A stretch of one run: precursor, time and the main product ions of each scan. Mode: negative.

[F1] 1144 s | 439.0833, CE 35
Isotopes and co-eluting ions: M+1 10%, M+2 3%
(161.0808 : 1000)
(179.0500 : 236)
(203.1308 : 44)
(260.9927 : 37)
(262.8876 : 118)
(277.1597 : 108)
(281.0551 : 56)
(290.9659 : 197)
(317.1352 : 97)
(319.1434 : 72)
(330.1444 : 42)
(333.2280 : 206)
(335.0355 : 468)
(379.1287 : 469)
(392.9354 : 194)
(395.3044 : 260)
(421.1821 : 504)

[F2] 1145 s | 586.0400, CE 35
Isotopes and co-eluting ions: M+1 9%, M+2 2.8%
(171.9982 : 55)
(199.9642 : 218)
(258.0166 : 43)
(261.8087 : 44)
(285.9678 : 47)
(288.0490 : 57)
(290.1255 : 25)
(304.0463 : 537)
(318.1859 : 23)
(334.1463 : 21)
(378.1529 : 198)
(395.9764 : 475)
(436.1177 : 136)
(451.9825 : 29)
(466.0651 : 115)
(482.2047 : 227)
(495.9913 : 147)
(526.0990 : 1000)
(567.9479 : 111)

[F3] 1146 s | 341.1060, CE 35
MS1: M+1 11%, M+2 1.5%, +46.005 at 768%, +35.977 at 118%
(100.9563 : 37)
(161.0348 : 1000)
(178.9582 : 216)
(195.2496 : 25)
(217.1098 : 22)
(272.1726 : 64)
(295.2118 : 34)
(305.1804 : 24)
(323.0929 : 110)

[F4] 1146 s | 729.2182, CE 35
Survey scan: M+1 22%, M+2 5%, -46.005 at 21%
(387.1177 : 696)
(611.9381 : 559)
(632.2244 : 251)
(636.9495 : 871)
(670.1007 : 1000)

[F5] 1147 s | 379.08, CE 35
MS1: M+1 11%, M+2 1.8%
(112.9678 : 23)
(142.9850 : 82)
(161.0412 : 1000)
(161.9719 : 168)
(163.0591 : 48)
(178.9753 : 357)
(179.9979 : 42)
(262.7440 : 75)
(341.0622 : 61)
(342.1327 : 26)

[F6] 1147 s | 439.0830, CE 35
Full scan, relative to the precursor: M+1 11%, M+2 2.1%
(160.9016 : 351)
(178.9960 : 86)
(191.8305 : 71)
(247.0529 : 41)
(258.9362 : 44)
(274.1725 : 115)
(277.2154 : 24)
(281.0251 : 106)
(290.8168 : 37)
(315.3434 : 24)
(317.2104 : 89)
(319.1384 : 70)
(333.2044 : 137)
(364.9987 : 207)
(367.2294 : 48)
(379.0806 : 122)
(393.0077 : 259)
(394.0218 : 120)
(395.1259 : 302)
(402.9817 : 134)
(421.0147 : 1000)

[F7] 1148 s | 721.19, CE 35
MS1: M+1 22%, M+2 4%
(378.1182 : 823)
(379.1080 : 209)
(475.1209 : 643)
(519.0507 : 1000)
(594.1826 : 314)
(600.3892 : 995)

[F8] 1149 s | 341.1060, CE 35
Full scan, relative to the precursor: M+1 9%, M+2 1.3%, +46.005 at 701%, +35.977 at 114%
(101.0584 : 36)
(113.0759 : 24)
(161.0049 : 1000)
(178.9971 : 275)
(262.8135 : 33)
(296.9256 : 36)
(323.2271 : 65)

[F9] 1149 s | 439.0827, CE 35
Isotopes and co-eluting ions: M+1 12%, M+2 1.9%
(160.9281 : 1000)
(179.0151 : 331)
(218.0428 : 73)
(262.9902 : 186)
(273.2094 : 44)
(277.2326 : 114)
(314.8882 : 74)
(317.0402 : 269)
(318.8382 : 67)
(333.2246 : 467)
(340.9270 : 441)
(378.8295 : 541)
(385.3049 : 102)
(393.1626 : 406)
(395.0053 : 745)
(402.8974 : 104)
(410.9324 : 106)
(420.9106 : 420)
(421.9416 : 256)

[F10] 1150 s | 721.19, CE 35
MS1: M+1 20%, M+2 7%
(379.1720 : 1000)
(397.4197 : 179)
(439.0715 : 403)
(517.2873 : 292)
(557.2999 : 168)

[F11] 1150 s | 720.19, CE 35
(377.3622 : 260)
(378.3239 : 244)
(438.1601 : 1000)
(466.1975 : 644)
(564.0783 : 130)
(599.8398 : 195)
(659.9727 : 469)
(701.5494 : 635)

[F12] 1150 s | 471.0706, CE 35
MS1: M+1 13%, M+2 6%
(245.0158 : 97)
(262.9335 : 42)
(305.0729 : 68)
(346.7859 : 45)
(365.2064 : 106)
(386.9738 : 112)
(425.0237 : 1000)

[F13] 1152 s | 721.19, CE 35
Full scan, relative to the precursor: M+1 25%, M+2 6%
(377.1884 : 821)
(377.9131 : 241)
(379.2271 : 993)
(513.1922 : 239)
(541.4007 : 343)
(601.1746 : 388)
(631.1649 : 1000)
(675.0163 : 525)

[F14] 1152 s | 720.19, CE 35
(377.9803 : 107)
(392.2211 : 157)
(552.3479 : 948)
(578.3856 : 1000)

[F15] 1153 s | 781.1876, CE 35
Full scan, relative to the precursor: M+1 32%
(335.0590 : 283)
(439.0270 : 981)
(721.1309 : 223)
(734.9754 : 283)
(762.3302 : 1000)

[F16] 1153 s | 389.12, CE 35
(115.9557 : 25)
(160.9683 : 462)
(161.9958 : 140)
(163.0363 : 184)
(178.9853 : 22)
(180.1883 : 29)
(181.1215 : 35)
(340.9236 : 131)
(342.9001 : 1000)
(351.2477 : 22)
(370.9337 : 24)

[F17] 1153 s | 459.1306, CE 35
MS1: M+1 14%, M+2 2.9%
(161.1494 : 91)
(190.9347 : 209)
(220.8645 : 197)
(245.1185 : 216)
(263.2704 : 96)
(306.2894 : 104)
(325.1642 : 320)
(352.8638 : 312)
(364.8936 : 720)
(367.2989 : 278)
(375.0611 : 141)
(399.2496 : 278)
(412.1443 : 1000)
(413.2242 : 982)
(414.7607 : 362)
(440.4708 : 880)
(441.3416 : 209)

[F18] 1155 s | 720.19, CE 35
(436.1042 : 1000)
(674.4852 : 136)
(701.2742 : 343)

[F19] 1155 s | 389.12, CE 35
(161.0000 : 312)
(161.9689 : 206)
(162.9371 : 253)
(178.9952 : 49)
(180.0226 : 49)
(265.0100 : 29)
(280.8392 : 36)
(329.1020 : 56)
(341.0864 : 132)
(342.0153 : 108)
(343.1310 : 1000)
(353.0165 : 33)

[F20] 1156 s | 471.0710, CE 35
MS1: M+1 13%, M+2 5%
(244.8395 : 106)
(262.9017 : 64)
(305.0093 : 130)
(341.1263 : 25)
(346.7930 : 63)
(350.8493 : 21)
(364.3486 : 109)
(365.0018 : 124)
(387.1485 : 90)
(424.9533 : 1000)

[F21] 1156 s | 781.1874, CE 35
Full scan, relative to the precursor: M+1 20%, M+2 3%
(439.0303 : 1000)
(662.0773 : 600)

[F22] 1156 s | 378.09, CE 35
(113.9285 : 34)
(118.9111 : 50)
(120.1106 : 33)
(126.9328 : 24)
(160.9435 : 1000)
(161.9959 : 536)
(178.9863 : 163)
(180.0802 : 170)
(324.2150 : 41)
(341.1894 : 75)
(342.0321 : 88)

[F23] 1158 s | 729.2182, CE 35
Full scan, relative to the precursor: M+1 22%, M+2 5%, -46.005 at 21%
(325.2543 : 146)
(385.1761 : 1000)
(386.1505 : 426)
(387.0146 : 122)
(465.0761 : 138)
(561.3389 : 338)
(637.0010 : 149)
(668.8683 : 261)
(709.4139 : 228)

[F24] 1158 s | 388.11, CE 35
(160.9799 : 705)
(162.0412 : 301)
(179.0548 : 40)
(179.9073 : 69)
(341.3094 : 266)
(342.0811 : 1000)
(344.6802 : 36)
(369.3452 : 38)

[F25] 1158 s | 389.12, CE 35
(161.0102 : 386)
(161.9680 : 136)
(162.9893 : 330)
(179.0027 : 41)
(181.0465 : 107)
(280.9023 : 39)
(323.0629 : 21)
(325.0859 : 31)
(340.9552 : 192)
(342.3321 : 417)
(343.1292 : 1000)
(344.8576 : 42)
(347.0250 : 26)

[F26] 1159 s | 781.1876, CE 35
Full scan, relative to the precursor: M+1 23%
(438.7761 : 1000)
(701.0140 : 539)
(707.1414 : 182)

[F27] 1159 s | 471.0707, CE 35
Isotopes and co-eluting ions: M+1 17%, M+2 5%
(244.8738 : 114)
(262.7128 : 80)
(305.0296 : 110)
(387.0529 : 99)
(411.0238 : 28)
(424.9549 : 1000)

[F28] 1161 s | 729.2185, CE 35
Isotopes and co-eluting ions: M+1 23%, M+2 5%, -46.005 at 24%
(385.1713 : 450)
(386.1758 : 1000)
(442.3585 : 93)
(446.2060 : 118)
(521.1761 : 68)
(609.1339 : 73)
(634.9516 : 135)
(669.0410 : 288)

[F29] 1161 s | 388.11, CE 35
(161.0367 : 563)
(161.9672 : 210)
(178.8847 : 53)
(180.0340 : 54)
(264.0950 : 27)
(276.0110 : 29)
(281.7625 : 49)
(341.2038 : 306)
(341.9931 : 1000)
(370.3888 : 92)

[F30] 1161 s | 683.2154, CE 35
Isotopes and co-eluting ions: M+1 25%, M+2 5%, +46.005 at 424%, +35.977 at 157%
(311.0938 : 81)
(340.1136 : 1000)
(340.9319 : 792)
(605.0958 : 115)
(623.1718 : 569)
(628.5822 : 651)
(636.5068 : 138)

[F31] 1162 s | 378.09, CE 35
(119.9208 : 32)
(142.9846 : 109)
(143.8911 : 26)
(160.9878 : 1000)
(161.9807 : 698)
(179.0100 : 489)
(179.9184 : 175)
(229.1994 : 26)
(263.0090 : 38)
(263.9472 : 45)
(280.8837 : 45)
(360.0863 : 29)

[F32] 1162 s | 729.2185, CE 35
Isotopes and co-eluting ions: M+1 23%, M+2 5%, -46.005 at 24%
(326.9481 : 110)
(388.3505 : 525)
(700.9227 : 1000)
(714.3063 : 279)

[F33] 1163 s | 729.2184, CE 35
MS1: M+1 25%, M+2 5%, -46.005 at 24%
(386.1086 : 979)
(387.1002 : 388)
(536.0495 : 1000)
(624.5294 : 335)
(668.1534 : 147)
(711.0577 : 497)

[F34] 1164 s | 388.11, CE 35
(161.0240 : 410)
(161.9430 : 388)
(179.0047 : 45)
(179.9705 : 43)
(263.9851 : 31)
(281.8560 : 60)
(341.1732 : 198)
(342.0516 : 1000)
(346.2263 : 40)
(370.1994 : 20)

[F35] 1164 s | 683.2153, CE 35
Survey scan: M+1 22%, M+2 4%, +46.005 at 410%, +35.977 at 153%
(179.0611 : 53)
(340.9506 : 1000)
(375.1808 : 76)
(583.3954 : 97)
(592.0264 : 270)
(603.5878 : 63)
(605.0384 : 172)
(623.0595 : 357)

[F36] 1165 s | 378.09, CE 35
(143.0987 : 47)
(143.9607 : 52)
(160.9691 : 1000)
(162.0152 : 479)
(179.0555 : 269)
(180.1485 : 185)
(262.8599 : 140)
(264.0168 : 115)
(280.8917 : 51)
(281.8166 : 55)
(318.1847 : 30)
(341.0616 : 58)
(341.9994 : 33)

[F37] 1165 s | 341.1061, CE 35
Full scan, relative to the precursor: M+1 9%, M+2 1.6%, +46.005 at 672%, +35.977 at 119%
(112.9184 : 123)
(143.9675 : 217)
(155.9694 : 86)
(161.1845 : 1000)
(162.1279 : 674)
(167.9177 : 61)
(179.0658 : 490)
(179.9425 : 111)
(235.9150 : 151)
(238.2156 : 119)
(253.9283 : 405)
(269.2880 : 62)
(297.8055 : 405)
(298.8331 : 108)

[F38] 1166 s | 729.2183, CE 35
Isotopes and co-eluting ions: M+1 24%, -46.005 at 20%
(386.0241 : 426)
(407.7468 : 1000)
(670.0524 : 318)

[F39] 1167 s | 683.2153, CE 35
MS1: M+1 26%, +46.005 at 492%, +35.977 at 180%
(263.1115 : 137)
(340.9037 : 612)
(400.7286 : 172)
(503.0968 : 815)
(575.1213 : 355)
(622.5582 : 1000)
(623.1972 : 279)
(646.9568 : 150)
(665.3968 : 67)

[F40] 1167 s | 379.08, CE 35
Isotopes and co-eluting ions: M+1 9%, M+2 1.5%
(143.0110 : 69)
(160.9353 : 1000)
(161.9359 : 92)
(163.0055 : 27)
(178.9987 : 382)
(180.0501 : 57)
(263.9687 : 31)
(281.0480 : 42)
(340.8890 : 80)
(341.9295 : 27)

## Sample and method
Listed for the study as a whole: food metagenome, blank sample
Mass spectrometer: LTQ-FT (Thermo Fisher Scientific)
Sample: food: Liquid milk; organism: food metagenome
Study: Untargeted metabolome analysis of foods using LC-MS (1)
